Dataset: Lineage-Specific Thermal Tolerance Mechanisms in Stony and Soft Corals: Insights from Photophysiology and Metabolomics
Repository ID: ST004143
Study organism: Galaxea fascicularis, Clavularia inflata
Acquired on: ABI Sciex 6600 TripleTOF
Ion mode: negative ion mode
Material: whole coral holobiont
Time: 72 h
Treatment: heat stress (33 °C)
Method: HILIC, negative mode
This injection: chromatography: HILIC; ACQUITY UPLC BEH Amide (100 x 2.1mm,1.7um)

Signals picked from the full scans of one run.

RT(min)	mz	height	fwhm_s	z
2.02	531.150	3.3e3	6	-
2.02	253.092	2.8e3	15	-
2.02	143.107	2.7e3	36	-
2.02	792.382	2.6e3	3	-
2.03	790.554	1.3e4	7	-
2.03	307.189	6.8e3	16	-
2.03	678.353	2.7e3	3	-
2.03	266.075	2.6e3	12	-
2.03	327.069	2.5e3	12	-
2.04	1104.550	4.0e3	7	-
2.05	477.307	2.9e4	7	1
2.05	462.295	1.9e4	62	-
2.05	669.203	1.4e4	22	-
2.05	264.086	9.8e3	19	-
2.05	764.353	7.4e3	5	1
2.05	744.479	5.3e3	7	-
2.05	215.041	5.0e3	14	-
2.05	253.058	3.4e3	10	-
2.05	416.058	3.3e3	6	-
2.05	140.009	2.4e3	3	-
2.06	482.122	2.3e4	8	1
2.06	492.306	2.3e4	8	1
2.06	577.319	1.6e4	11	1
2.06	512.130	1.1e4	14	-
2.06	452.077	9.5e3	9	1
2.06	428.056	8.5e3	8	-
2.06	969.566	6.4e3	10	-
2.06	321.020	4.0e3	9	-
2.06	337.101	3.3e3	6	-
2.06	656.336	3.0e3	9	-
2.06	236.993	2.6e3	8	-
2.07	157.991	3.6e4	9	1
2.07	465.315	2.0e4	74	-
2.07	79.957	1.4e4	11	-
2.07	193.028	8.6e3	22	-
2.07	544.161	6.9e3	21	-
2.07	685.489	6.8e3	5	-
2.07	211.060	6.1e3	21	-
2.07	339.118	4.4e3	13	-
2.07	438.155	3.9e3	7	-
